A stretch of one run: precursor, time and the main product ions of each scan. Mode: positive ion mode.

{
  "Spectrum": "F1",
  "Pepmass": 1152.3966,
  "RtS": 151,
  "peaks": {"85.0417": 11,"145.0473": 11,"163.0591": 38,"210.0773": 12,"225.0732": 12,"227.0927": 9,"270.0923": 10,"290.1138": 16,"325.1121": 100,"326.1119": 18,"451.1460": 16,"487.1666": 30,"488.1638": 10,"493.2296": 10,"631.8218": 10,"649.2174": 19,"811.2792": 21,"989.7177": 12}
}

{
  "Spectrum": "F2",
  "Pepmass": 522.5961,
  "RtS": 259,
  "peaks": {"97.1063": 11,"121.0300": 11,"164.1478": 10,"175.0582": 13,"181.0929": 11,"188.0795": 11,"189.0868": 11,"287.1318": 11,"299.1522": 10,"305.1352": 11,"332.1121": 12,"332.1555": 14,"341.1974": 11,"360.1242": 10,"363.1635": 10,"421.0133": 11,"429.2227": 14,"522.5948": 100}
}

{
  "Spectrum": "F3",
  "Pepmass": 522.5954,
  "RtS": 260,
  "peaks": {"116.0694": 15,"121.0650": 12,"138.0250": 14,"143.0253": 12,"144.0589": 12,"146.0629": 16,"147.0785": 14,"153.0541": 14,"183.0779": 12,"245.1676": 13,"248.0489": 14,"291.1575": 12,"316.1798": 14,"335.1183": 12,"337.0992": 14,"347.0864": 13,"459.1525": 13,"522.5938": 100}
}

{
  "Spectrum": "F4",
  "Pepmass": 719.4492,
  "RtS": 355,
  "peaks": {"345.2025": 19,"347.9575": 11,"353.2013": 12,"354.2743": 12,"359.2170": 31,"367.2355": 19,"371.2184": 100,"372.2231": 60,"373.2281": 11,"383.2187": 32,"387.2110": 16,"389.2326": 12,"393.2195": 12,"395.2209": 67,"396.2216": 21,"397.2186": 16,"397.2564": 13,"401.2273": 13}
}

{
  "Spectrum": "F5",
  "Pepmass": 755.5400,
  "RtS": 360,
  "peaks": {"195.1247": 11,"331.2597": 13,"349.2374": 10,"349.2685": 11,"350.2746": 13,"373.2377": 18,"381.2060": 15,"387.2121": 16,"389.2305": 38,"389.2670": 100,"391.2447": 53,"392.2461": 13,"395.2263": 16,"401.2232": 15,"419.2788": 13,"420.2812": 11,"429.2159": 12,"429.2644": 12}
}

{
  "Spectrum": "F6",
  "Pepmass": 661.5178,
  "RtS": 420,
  "peaks": {"101.0676": 16,"133.0862": 13,"149.0984": 14,"207.1515": 13,"261.1860": 14,"277.1584": 16,"279.1941": 14,"325.2897": 25,"331.2246": 49,"332.2297": 22,"351.2392": 16,"355.2248": 100,"356.2225": 15,"361.1546": 13,"361.2453": 14,"385.3073": 13,"393.2374": 18,"506.3925": 13}
}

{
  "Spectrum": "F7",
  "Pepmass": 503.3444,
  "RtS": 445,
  "peaks": {"85.0508": 14,"95.0836": 14,"102.9510": 15,"104.9655": 22,"121.0278": 15,"203.1740": 13,"220.1055": 18,"222.8831": 14,"223.1388": 16,"231.1225": 14,"233.2337": 15,"235.1685": 16,"266.1927": 16,"312.2757": 15,"445.2668": 15,"485.3273": 16,"486.3239": 14,"503.3438": 100}
}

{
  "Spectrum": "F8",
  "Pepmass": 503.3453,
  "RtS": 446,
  "peaks": {"95.0797": 15,"97.0652": 16,"102.9502": 14,"109.0929": 14,"125.1296": 12,"135.0819": 13,"151.0075": 13,"168.0392": 13,"168.9578": 13,"178.1145": 14,"191.1836": 13,"206.9427": 12,"229.0810": 14,"444.3527": 13,"459.2846": 12,"459.3145": 13,"485.3347": 16,"503.3442": 100}
}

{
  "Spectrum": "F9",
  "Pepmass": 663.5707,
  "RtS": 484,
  "peaks": {"129.8632": 2,"163.1126": 2,"220.1171": 2,"233.0209": 4,"256.9783": 3,"339.2903": 6,"340.2946": 4,"342.2911": 3,"346.2108": 4,"346.2644": 3,"347.1584": 2,"348.1285": 3,"351.2273": 6,"363.2193": 2,"465.2774": 3,"471.0181": 3,"569.3591": 3,"663.5715": 100}
}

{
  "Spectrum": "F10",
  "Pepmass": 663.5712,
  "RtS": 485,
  "peaks": {"68.0692": 4,"135.0818": 5,"149.0983": 4,"153.0884": 5,"181.0044": 5,"206.0542": 5,"221.0471": 4,"222.1390": 5,"237.1110": 4,"339.2896": 8,"345.2722": 9,"345.7579": 5,"351.2257": 11,"389.2463": 6,"465.2679": 5,"611.3434": 5,"661.5399": 5,"663.5693": 100}
}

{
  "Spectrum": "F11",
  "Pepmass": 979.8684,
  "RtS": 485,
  "peaks": {"145.1177": 11,"203.1454": 12,"219.8753": 11,"226.1119": 12,"316.7737": 11,"339.2810": 17,"344.7126": 12,"345.8392": 13,"351.2226": 16,"546.0339": 11,"660.5494": 15,"661.5536": 20,"662.5638": 38,"662.6987": 12,"663.5717": 100,"663.7327": 11,"664.5751": 45,"665.5654": 12}
}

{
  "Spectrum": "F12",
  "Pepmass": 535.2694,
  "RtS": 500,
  "peaks": {"143.0800": 7,"185.8371": 8,"272.1346": 7,"299.1281": 8,"319.2199": 7,"389.3094": 8,"407.3278": 8,"417.3869": 8,"423.2759": 9,"447.2177": 11,"448.2166": 10,"461.2639": 7,"463.2846": 11,"474.2987": 7,"506.2334": 8,"507.2741": 12,"533.2847": 8,"535.2706": 100}
}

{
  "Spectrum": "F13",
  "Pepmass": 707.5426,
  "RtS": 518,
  "peaks": {"223.1027": 6,"249.0795": 10,"253.8647": 8,"256.9048": 8,"307.1186": 7,"363.9549": 6,"365.2188": 8,"365.2630": 100,"366.2688": 20,"368.3635": 6,"376.9939": 6,"388.2465": 9,"411.3166": 8,"475.2941": 7,"529.3134": 7,"628.4222": 6,"705.4387": 13,"705.5004": 8}
}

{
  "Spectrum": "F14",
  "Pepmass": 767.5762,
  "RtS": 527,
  "peaks": {"111.1202": 21,"124.9961": 20,"184.0713": 100,"185.0726": 16,"195.0024": 25,"219.1772": 15,"337.1085": 19,"337.2784": 13,"365.3007": 60,"366.3069": 30,"367.7725": 14,"378.7313": 14,"379.2864": 16,"402.2679": 13,"550.6016": 16,"574.4816": 15,"595.3573": 16,"765.5148": 16}
}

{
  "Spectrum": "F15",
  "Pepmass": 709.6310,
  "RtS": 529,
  "peaks": {"365.3020": 31,"366.3044": 6,"367.3188": 100,"368.3216": 30}
}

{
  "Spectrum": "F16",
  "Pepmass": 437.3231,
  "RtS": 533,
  "peaks": {"97.0631": 18,"112.9972": 32,"139.0192": 24,"150.1316": 18,"159.0156": 19,"175.1106": 17,"192.1108": 23,"195.1758": 18,"214.2464": 33,"235.1072": 18,"242.2812": 23,"286.1218": 20,"311.2012": 19,"342.2111": 22,"357.1610": 21,"364.2549": 19,"393.2134": 19,"437.3248": 100}
}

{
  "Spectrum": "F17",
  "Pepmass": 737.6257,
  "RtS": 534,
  "peaks": {"137.0574": 3,"319.2195": 4,"362.8249": 6,"364.8223": 5,"367.3207": 33,"368.3202": 13,"393.2975": 100,"394.3001": 32,"395.3038": 5,"397.3169": 3,"439.3881": 3}
}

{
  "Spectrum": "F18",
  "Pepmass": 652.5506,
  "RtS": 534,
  "peaks": {"95.0850": 12,"97.1042": 14,"101.0615": 14,"144.1011": 19,"149.1492": 13,"152.0081": 13,"153.1277": 15,"165.1700": 14,"189.1631": 13,"207.1760": 22,"251.1609": 14,"261.1537": 12,"329.2668": 14,"385.1898": 14,"393.2936": 14,"415.2726": 13,"551.4401": 12,"652.5517": 100}
}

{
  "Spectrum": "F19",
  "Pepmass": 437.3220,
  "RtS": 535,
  "peaks": {"92.0607": 75,"113.0014": 59,"124.0490": 100,"167.0690": 65,"169.0242": 59,"179.0681": 55,"184.2091": 70,"217.1953": 54,"239.1325": 52,"247.1260": 72,"261.1409": 69,"273.1913": 52,"276.1828": 59,"318.1231": 58,"319.2196": 56,"349.8507": 64,"426.6604": 54,"437.3214": 79}
}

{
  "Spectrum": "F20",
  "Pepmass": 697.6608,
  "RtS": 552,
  "peaks": {"124.9340": 11,"167.0408": 9,"184.8952": 9,"219.2069": 8,"257.1124": 8,"297.1716": 11,"311.2962": 18,"338.3358": 12,"340.3643": 11,"349.2786": 10,"359.3324": 11,"360.2260": 9,"360.3231": 100,"360.3769": 14,"361.3278": 27,"363.1900": 10,"371.2312": 11,"639.3337": 8}
}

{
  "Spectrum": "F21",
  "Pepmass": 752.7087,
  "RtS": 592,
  "peaks": {"245.1053": 19,"254.8255": 22,"354.9146": 20,"372.7360": 23,"374.7414": 42,"376.7341": 24,"427.7424": 21,"428.7108": 40,"430.6957": 100,"432.6932": 50,"434.6895": 34,"482.7326": 42,"485.7483": 24,"486.6687": 30,"488.6537": 25,"490.6984": 34,"492.6511": 19,"613.5460": 20}
}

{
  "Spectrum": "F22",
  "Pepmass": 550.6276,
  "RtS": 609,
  "peaks": {"96.9203": 11,"111.1309": 11,"132.9715": 9,"133.0610": 11,"133.1022": 9,"156.9893": 10,"185.1277": 10,"199.1198": 10,"215.0767": 9,"227.1845": 12,"245.1987": 12,"255.1812": 9,"262.2569": 12,"273.1829": 11,"305.1123": 10,"381.1822": 9,"547.4566": 9,"550.6345": 100}
}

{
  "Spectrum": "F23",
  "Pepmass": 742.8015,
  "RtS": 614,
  "peaks": {"196.8708": 18,"260.8102": 21,"312.7765": 17,"316.7780": 22,"365.7822": 48,"367.7838": 100,"369.7802": 63,"370.7444": 53,"371.7803": 28,"372.7388": 45,"374.7314": 28,"419.8218": 16,"420.7837": 41,"422.7852": 23,"423.7444": 23,"424.7870": 35,"425.7442": 42,"475.7899": 19}
}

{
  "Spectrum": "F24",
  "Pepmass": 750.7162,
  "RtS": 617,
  "peaks": {"256.8175": 25,"312.7817": 23,"369.7792": 38,"372.7364": 42,"374.7347": 45,"376.7332": 22,"427.7384": 43,"428.7040": 42,"429.7420": 21,"430.6967": 100,"432.6950": 53,"434.6870": 27,"480.7410": 19,"481.7017": 23,"483.7046": 35,"484.7340": 22,"485.6968": 21,"488.6541": 31}
}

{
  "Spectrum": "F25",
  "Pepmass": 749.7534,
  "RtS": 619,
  "peaks": {"258.8185": 24,"369.7780": 41,"370.7419": 39,"371.7802": 40,"372.7402": 79,"374.7354": 70,"425.7401": 41,"427.7398": 47,"428.7013": 40,"429.7334": 32,"430.6985": 100,"431.7311": 28,"432.6963": 39,"480.7420": 26,"482.7353": 45,"483.7051": 31,"485.6953": 30,"486.6597": 57}
}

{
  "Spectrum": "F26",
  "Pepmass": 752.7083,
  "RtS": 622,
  "peaks": {"256.8209": 22,"259.2419": 19,"276.2686": 21,"372.7326": 22,"374.7352": 34,"378.7256": 22,"427.7408": 21,"429.7380": 30,"430.6982": 75,"432.6941": 100,"434.6942": 26,"436.6838": 19,"485.6907": 53,"486.6591": 33,"487.6891": 32,"488.6585": 53,"490.6590": 40,"558.5239": 25}
}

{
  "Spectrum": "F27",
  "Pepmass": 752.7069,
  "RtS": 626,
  "peaks": {"254.8215": 18,"256.8215": 21,"372.7367": 29,"374.7354": 30,"376.7336": 37,"378.7286": 23,"428.7013": 45,"429.7352": 29,"430.6950": 94,"432.6931": 100,"434.6900": 29,"436.6816": 24,"483.6987": 17,"486.6575": 41,"487.6977": 24,"488.6575": 65,"490.6519": 27,"540.6981": 18}
}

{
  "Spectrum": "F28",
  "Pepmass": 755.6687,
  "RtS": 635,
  "peaks": {"302.8806": 16,"339.2872": 16,"370.7466": 22,"372.7369": 24,"372.7996": 18,"381.2370": 18,"383.7532": 19,"430.6973": 42,"432.6963": 64,"434.6900": 88,"485.6943": 20,"486.6582": 33,"488.6560": 100,"490.6543": 63,"540.7022": 16,"544.6110": 22,"546.6119": 20,"558.4791": 16}
}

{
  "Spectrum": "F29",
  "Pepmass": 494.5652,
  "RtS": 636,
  "peaks": {"108.9975": 17,"125.0763": 13,"126.9463": 14,"148.9310": 15,"155.9525": 15,"162.1014": 15,"180.1472": 18,"208.8948": 15,"234.0297": 13,"236.0411": 16,"259.0957": 17,"307.1158": 13,"373.9440": 19,"404.0887": 17,"475.4121": 19,"492.2940": 17,"492.5058": 14,"494.5660": 100}
}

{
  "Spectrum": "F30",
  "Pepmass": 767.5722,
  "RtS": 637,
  "peaks": {"134.8949": 20,"203.1060": 17,"233.0242": 23,"254.8244": 28,"256.8250": 17,"314.7905": 18,"364.8209": 17,"372.7386": 26,"393.8094": 20,"430.6906": 21,"432.6923": 45,"434.6912": 19,"490.6579": 100,"544.6002": 19,"550.6009": 25,"606.5716": 37,"608.5648": 22,"610.5552": 26}
}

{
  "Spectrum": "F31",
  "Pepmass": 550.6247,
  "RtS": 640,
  "peaks": {"82.9864": 16,"93.0687": 17,"95.0836": 16,"98.0784": 12,"138.9083": 15,"147.0471": 14,"148.0057": 12,"174.0602": 12,"193.0066": 23,"194.0916": 17,"198.8534": 12,"200.8712": 12,"251.1265": 18,"260.9259": 13,"305.1371": 30,"515.2386": 14,"535.4950": 13,"550.6295": 100}
}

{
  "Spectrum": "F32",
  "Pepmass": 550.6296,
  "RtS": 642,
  "peaks": {"101.0716": 13,"121.1021": 15,"138.9056": 14,"147.0133": 25,"172.1273": 15,"196.0405": 19,"196.8602": 14,"233.0240": 12,"256.8185": 15,"279.0910": 13,"289.0885": 13,"305.1476": 26,"306.1386": 14,"369.3298": 12,"491.3325": 13,"494.5526": 14,"548.3475": 12,"550.6257": 100}
}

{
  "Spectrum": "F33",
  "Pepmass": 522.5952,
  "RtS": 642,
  "peaks": {"97.0122": 11,"104.0145": 13,"121.0365": 14,"140.9014": 17,"188.0766": 14,"199.0411": 15,"230.0869": 11,"233.1242": 15,"235.0920": 11,"254.2827": 11,"270.2946": 11,"282.3115": 27,"283.3178": 11,"351.3172": 12,"389.8152": 15,"520.3996": 12,"520.5753": 17,"522.5977": 100}
}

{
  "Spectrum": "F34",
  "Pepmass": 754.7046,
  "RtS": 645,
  "peaks": {"198.8658": 18,"254.8240": 20,"256.8214": 45,"258.8168": 23,"372.7357": 20,"374.7336": 16,"376.7265": 30,"428.7055": 29,"430.6937": 40,"432.6939": 62,"434.6922": 37,"436.6900": 26,"485.6959": 22,"486.6577": 31,"488.6521": 100,"492.6516": 30,"538.6998": 17,"543.6527": 23}
}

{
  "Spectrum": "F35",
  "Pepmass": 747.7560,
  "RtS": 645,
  "peaks": {"369.7798": 19,"370.7416": 28,"371.7758": 32,"372.7379": 88,"374.7358": 62,"376.7368": 43,"422.7836": 16,"425.7440": 38,"427.7350": 47,"428.7014": 44,"429.7343": 32,"430.6977": 100,"432.6901": 36,"479.7822": 20,"480.7478": 32,"481.7126": 17,"482.7403": 17,"745.5398": 20}
}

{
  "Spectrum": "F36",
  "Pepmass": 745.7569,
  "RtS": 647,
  "peaks": {"209.0988": 24,"258.8199": 22,"312.7829": 23,"314.7799": 24,"316.7756": 36,"367.7849": 36,"369.7780": 66,"370.7365": 35,"371.7764": 47,"372.7391": 100,"374.7326": 88,"423.7442": 45,"425.7432": 74,"427.7382": 65,"428.6996": 68,"430.6968": 30,"478.7483": 23,"483.6985": 40}
}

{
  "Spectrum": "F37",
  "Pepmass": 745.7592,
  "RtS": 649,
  "peaks": {"131.0053": 15,"312.7782": 19,"314.7765": 35,"364.8262": 16,"366.8161": 19,"367.7862": 18,"369.7813": 61,"370.7416": 43,"372.7380": 100,"374.7341": 35,"376.7389": 16,"424.7838": 27,"425.7389": 56,"427.7380": 31,"428.7007": 45,"430.6932": 30,"432.6944": 22,"475.7874": 19}
}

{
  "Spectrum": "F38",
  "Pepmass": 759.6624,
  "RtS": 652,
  "peaks": {"254.8202": 23,"256.8185": 22,"372.7348": 14,"374.7353": 21,"428.6976": 17,"430.6970": 26,"432.6940": 32,"434.6943": 18,"436.6843": 16,"488.6560": 64,"490.6515": 100,"492.4124": 15,"492.6512": 52,"492.7157": 14,"544.6121": 13,"546.6173": 31,"548.6106": 35,"604.5773": 14}
}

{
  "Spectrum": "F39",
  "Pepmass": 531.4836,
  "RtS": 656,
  "peaks": {"80.9508": 16,"82.9429": 14,"87.9758": 13,"107.0840": 16,"123.0370": 13,"125.1318": 15,"126.9731": 13,"130.0966": 16,"147.0157": 13,"168.0365": 15,"169.8089": 15,"200.8598": 14,"211.0954": 14,"241.0453": 13,"279.1873": 16,"487.2653": 14,"529.3531": 16,"531.4821": 100}
}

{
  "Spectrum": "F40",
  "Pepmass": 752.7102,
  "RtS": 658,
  "peaks": {"256.8192": 13,"314.7894": 15,"370.7405": 13,"374.7333": 31,"376.7350": 39,"378.7213": 20,"427.7414": 22,"428.7006": 18,"430.6986": 36,"432.6928": 100,"434.6896": 35,"434.7545": 14,"468.1854": 13,"483.6998": 17,"485.6944": 19,"486.6582": 40,"488.6559": 59,"490.6530": 38}
}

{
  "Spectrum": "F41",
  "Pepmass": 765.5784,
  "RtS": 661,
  "peaks": {"256.8231": 18,"370.7444": 18,"430.7032": 19,"492.6531": 33,"546.6159": 18,"548.6078": 57,"550.6082": 56,"552.6056": 61,"587.5359": 18,"601.6187": 20,"602.5705": 20,"603.6099": 18,"604.5758": 52,"606.5679": 100,"608.5632": 40,"610.5539": 20,"660.5361": 21,"664.5312": 22}
}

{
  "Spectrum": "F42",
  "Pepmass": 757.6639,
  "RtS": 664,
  "peaks": {"256.8217": 24,"316.7728": 32,"372.7432": 33,"374.7399": 27,"428.6958": 28,"430.6955": 37,"432.6935": 62,"434.6894": 100,"436.6894": 26,"438.6903": 23,"486.6629": 27,"487.7058": 29,"488.6555": 64,"490.6536": 83,"494.7192": 27,"544.6165": 23,"546.6145": 32,"548.6094": 25}
}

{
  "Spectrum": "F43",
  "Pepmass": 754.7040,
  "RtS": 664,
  "peaks": {"254.8265": 26,"258.8186": 26,"314.7803": 22,"372.7425": 38,"374.7345": 33,"376.7329": 22,"427.7367": 18,"428.7001": 60,"430.6971": 51,"432.6940": 100,"434.6899": 34,"436.6917": 29,"485.6984": 19,"486.6531": 40,"487.6988": 20,"488.6557": 63,"490.6507": 42,"546.6028": 19}
}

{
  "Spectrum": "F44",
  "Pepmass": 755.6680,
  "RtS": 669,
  "peaks": {"138.9021": 16,"196.8660": 19,"254.8213": 23,"258.8194": 22,"316.7724": 16,"372.7365": 42,"374.7303": 18,"430.6973": 77,"432.6950": 79,"434.6905": 53,"436.6897": 32,"483.6943": 18,"485.6933": 17,"486.6609": 43,"488.6547": 49,"490.6536": 100,"492.6540": 39,"553.4959": 18}
}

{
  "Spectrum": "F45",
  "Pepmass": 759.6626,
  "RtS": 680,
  "peaks": {"178.1514": 19,"196.8625": 21,"254.8263": 26,"256.8178": 31,"372.7344": 29,"376.7343": 19,"428.6994": 23,"430.6958": 69,"432.6964": 25,"434.6932": 24,"436.6855": 25,"488.6579": 100,"490.6510": 66,"492.6513": 90,"544.6154": 60,"546.6121": 82,"548.6122": 54,"604.6135": 20}
}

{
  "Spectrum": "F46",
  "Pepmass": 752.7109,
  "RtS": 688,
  "peaks": {"196.8651": 18,"256.8211": 17,"370.7400": 14,"372.7386": 29,"374.7354": 53,"376.7451": 16,"427.7404": 16,"428.7005": 26,"429.7352": 26,"430.6942": 91,"432.6956": 100,"434.6895": 28,"483.6993": 13,"485.6972": 15,"486.6620": 31,"487.6871": 22,"488.6538": 43,"490.6539": 30}
}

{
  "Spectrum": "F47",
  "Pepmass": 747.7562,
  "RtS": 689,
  "peaks": {"256.8222": 43,"312.7784": 34,"318.7650": 35,"367.7877": 19,"369.7768": 30,"370.7386": 32,"371.7761": 49,"372.7346": 76,"373.7682": 31,"374.7366": 100,"423.7480": 22,"425.7401": 55,"427.7405": 57,"428.6986": 69,"429.7381": 35,"430.6957": 74,"432.6953": 37,"482.7329": 25}
}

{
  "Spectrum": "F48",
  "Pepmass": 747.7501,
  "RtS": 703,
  "peaks": {"258.8184": 19,"316.7739": 19,"369.7867": 24,"370.7401": 35,"372.7381": 55,"374.7333": 56,"423.7466": 17,"425.7426": 24,"427.7432": 36,"428.6980": 43,"429.7420": 19,"430.6991": 100,"432.6934": 41,"434.6890": 31,"476.7507": 20,"481.7025": 40,"483.6926": 17,"486.6547": 29}
}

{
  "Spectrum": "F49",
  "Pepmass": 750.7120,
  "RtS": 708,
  "peaks": {"254.8235": 20,"256.8194": 30,"370.7397": 20,"372.7377": 28,"374.7330": 51,"376.7321": 18,"425.7424": 22,"427.7397": 20,"428.6991": 24,"429.7323": 21,"430.6992": 100,"431.7328": 14,"432.6953": 63,"434.6891": 44,"483.6999": 19,"485.6888": 24,"486.6631": 30,"488.6531": 34}
}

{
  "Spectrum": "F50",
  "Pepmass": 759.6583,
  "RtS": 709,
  "peaks": {"167.0356": 19,"198.8594": 19,"256.8189": 41,"312.7863": 19,"314.7749": 20,"372.7381": 30,"428.6993": 67,"430.6943": 35,"432.6908": 31,"434.6880": 29,"486.6632": 31,"488.6519": 76,"490.6537": 71,"544.6238": 40,"546.6135": 100,"548.6093": 28,"550.6044": 19,"645.5396": 19}
}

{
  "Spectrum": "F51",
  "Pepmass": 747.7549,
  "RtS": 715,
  "peaks": {"198.8578": 22,"254.8278": 32,"312.7741": 15,"371.7841": 23,"372.7365": 85,"374.7319": 64,"376.7290": 27,"425.7395": 31,"427.7437": 24,"428.6970": 50,"429.7375": 32,"430.6963": 100,"432.6955": 17,"480.7456": 22,"481.7061": 15,"483.7055": 19,"486.6546": 14,"533.7385": 14}
}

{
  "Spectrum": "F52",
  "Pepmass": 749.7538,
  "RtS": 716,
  "peaks": {"196.8622": 26,"256.8214": 21,"318.7827": 23,"370.7466": 32,"372.7385": 49,"374.7346": 73,"376.7320": 31,"376.7856": 25,"423.7345": 25,"427.7382": 59,"428.7007": 79,"429.7369": 26,"430.6954": 100,"432.7009": 37,"434.6875": 30,"483.7021": 24,"485.6935": 21,"486.6613": 33}
}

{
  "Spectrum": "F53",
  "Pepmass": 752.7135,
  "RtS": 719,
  "peaks": {"197.0774": 15,"254.8218": 27,"256.8206": 17,"260.8103": 20,"341.2671": 16,"370.7378": 18,"372.7388": 27,"374.7335": 40,"378.7258": 19,"427.7384": 18,"428.6961": 41,"430.6955": 74,"431.7312": 21,"432.6950": 100,"434.6875": 41,"486.6590": 25,"488.6583": 64,"490.6567": 30}
}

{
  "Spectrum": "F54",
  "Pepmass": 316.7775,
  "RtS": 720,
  "peaks": {"80.9473": 48,"82.9411": 54,"82.9611": 67,"124.0801": 54,"140.9079": 45,"165.1605": 61,"173.1357": 59,"196.8599": 73,"198.8649": 100,"213.1109": 61,"226.1242": 48,"258.1268": 55,"259.0926": 43,"277.1024": 61,"278.1357": 44,"298.1217": 48,"314.9688": 50,"315.1734": 95}
}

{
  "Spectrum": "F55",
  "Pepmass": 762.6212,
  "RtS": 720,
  "peaks": {"370.7440": 17,"488.6632": 20,"488.7676": 17,"490.6524": 25,"492.6545": 34,"494.7203": 20,"544.6243": 19,"546.6147": 100,"547.6459": 17,"548.6152": 79,"549.6430": 21,"550.6069": 77,"552.6030": 35,"599.6094": 21,"601.6180": 21,"603.6109": 16,"604.5742": 27,"606.5699": 31}
}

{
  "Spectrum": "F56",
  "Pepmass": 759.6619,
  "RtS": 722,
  "peaks": {"254.8220": 56,"256.8189": 27,"266.8450": 17,"312.7832": 18,"314.7798": 17,"370.7407": 16,"376.7372": 19,"430.6978": 36,"432.6976": 23,"434.6912": 30,"486.6501": 17,"488.6539": 52,"490.6546": 100,"492.6523": 68,"544.6215": 23,"545.6522": 16,"546.6138": 66,"548.6154": 50}
}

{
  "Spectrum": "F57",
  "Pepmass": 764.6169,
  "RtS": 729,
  "peaks": {"254.8240": 83,"256.8187": 82,"258.8199": 26,"312.7781": 38,"370.7468": 27,"374.7370": 24,"430.7013": 36,"432.6941": 39,"486.6581": 23,"488.6527": 54,"490.6560": 54,"490.7253": 22,"492.6513": 38,"544.6115": 22,"546.6188": 44,"548.6100": 55,"550.6088": 100,"604.5754": 40}
}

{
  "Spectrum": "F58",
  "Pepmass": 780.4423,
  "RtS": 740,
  "peaks": {"196.8639": 29,"198.8604": 34,"254.8239": 71,"256.8207": 100,"258.8191": 40,"314.7733": 52,"370.7422": 29,"372.7382": 40,"374.7332": 53,"376.7291": 44,"430.6908": 69,"432.6944": 54,"434.6899": 27,"488.6504": 42,"490.6510": 31,"550.5948": 32,"606.5720": 31,"666.5254": 28}
}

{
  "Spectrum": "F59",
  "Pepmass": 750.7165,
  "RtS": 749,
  "peaks": {"196.8634": 29,"256.8271": 23,"314.7780": 29,"370.7361": 38,"372.7368": 28,"374.7320": 46,"427.7465": 25,"428.6981": 45,"430.6975": 100,"431.7371": 18,"432.6964": 58,"434.6930": 31,"434.7919": 17,"485.6994": 21,"486.6555": 31,"487.6843": 17,"488.6581": 25,"510.5609": 18}
}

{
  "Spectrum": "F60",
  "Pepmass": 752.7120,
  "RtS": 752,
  "peaks": {"213.1191": 13,"254.8213": 25,"256.8189": 26,"318.7663": 13,"370.7427": 32,"372.7356": 20,"374.7363": 37,"427.7458": 15,"428.7083": 48,"429.7390": 19,"430.6979": 100,"432.6950": 56,"434.6861": 37,"436.6875": 14,"485.7042": 27,"486.6556": 35,"488.6579": 60,"490.6541": 43}
}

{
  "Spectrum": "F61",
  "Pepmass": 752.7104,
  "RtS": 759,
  "peaks": {"196.8650": 25,"256.8199": 26,"374.7414": 36,"376.7305": 37,"425.7388": 19,"427.7383": 23,"428.6962": 50,"430.6972": 74,"431.7375": 22,"432.6963": 100,"434.6938": 70,"483.7028": 23,"486.6600": 53,"488.6581": 78,"490.6538": 22,"709.3772": 43,"710.3871": 38,"711.3773": 24}
}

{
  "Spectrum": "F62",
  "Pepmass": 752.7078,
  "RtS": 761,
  "peaks": {"254.8245": 19,"256.8193": 21,"370.7381": 22,"372.7373": 26,"428.7059": 32,"430.6956": 96,"432.6933": 100,"434.6892": 21,"482.7442": 23,"485.7029": 20,"486.6597": 38,"487.6944": 30,"488.6535": 60,"488.7292": 17,"542.6899": 19,"709.3842": 40,"711.3694": 31,"712.3800": 16}
}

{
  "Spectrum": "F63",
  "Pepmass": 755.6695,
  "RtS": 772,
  "peaks": {"198.8696": 34,"254.8221": 73,"256.8198": 24,"370.7534": 22,"372.7414": 47,"376.7289": 22,"430.6986": 62,"432.6921": 83,"434.6883": 40,"436.6818": 19,"485.6988": 24,"486.6567": 34,"487.7005": 27,"488.6536": 100,"490.7202": 19,"492.6512": 36,"546.6142": 57,"572.8173": 19}
}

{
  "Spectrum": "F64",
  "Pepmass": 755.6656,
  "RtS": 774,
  "peaks": {"196.8621": 31,"254.8203": 17,"256.8210": 26,"258.8150": 19,"314.7774": 31,"318.7718": 18,"372.7385": 29,"374.7300": 24,"376.7331": 23,"430.6940": 34,"432.6933": 48,"434.6921": 65,"436.6818": 18,"485.6903": 32,"486.6535": 43,"488.6525": 100,"490.6524": 74,"546.6188": 18}
}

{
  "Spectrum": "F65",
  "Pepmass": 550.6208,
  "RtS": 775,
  "peaks": {"80.9453": 26,"136.9944": 12,"181.0577": 13,"196.8593": 19,"216.0365": 13,"219.0622": 14,"226.9553": 13,"233.0783": 12,"254.0927": 12,"256.8283": 15,"258.8098": 14,"264.2593": 13,"296.3046": 13,"298.3429": 19,"341.1525": 17,"422.1143": 14,"545.6432": 13,"550.6276": 100}
}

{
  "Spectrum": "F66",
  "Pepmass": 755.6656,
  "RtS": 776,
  "peaks": {"85.1020": 16,"149.0415": 21,"208.8914": 17,"254.8241": 40,"256.8222": 39,"258.8170": 36,"370.7429": 26,"372.7441": 19,"428.7003": 19,"430.6950": 52,"432.6975": 62,"434.6935": 35,"486.6518": 19,"486.6679": 17,"488.6551": 100,"490.6546": 78,"490.7046": 17,"546.6088": 19}
}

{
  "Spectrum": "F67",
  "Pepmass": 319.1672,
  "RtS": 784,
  "peaks": {"80.9526": 19,"169.0767": 9,"175.0556": 10,"213.1119": 53,"214.1230": 15,"236.1067": 17,"237.1165": 19,"238.1089": 22,"239.1146": 10,"246.8201": 10,"249.1114": 10,"252.2399": 10,"261.1088": 13,"263.1158": 21,"278.1434": 12,"279.1411": 10,"317.2058": 11,"319.1666": 100}
}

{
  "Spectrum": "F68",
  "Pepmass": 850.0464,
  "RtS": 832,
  "peaks": {"249.1421": 11,"321.0543": 13,"428.7686": 8,"434.9982": 11,"483.8170": 9,"565.2721": 9,"581.8244": 9,"584.3397": 8,"584.6905": 11,"589.0679": 8,"590.8127": 10,"614.9208": 9,"626.6091": 8,"695.9785": 16,"717.3689": 9,"768.7133": 9,"807.9984": 100,"808.9969": 34}
}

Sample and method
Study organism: Porites
Mass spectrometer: maXis
Method: maXis QTOF
Dataset: Coral Interface Metabolomics
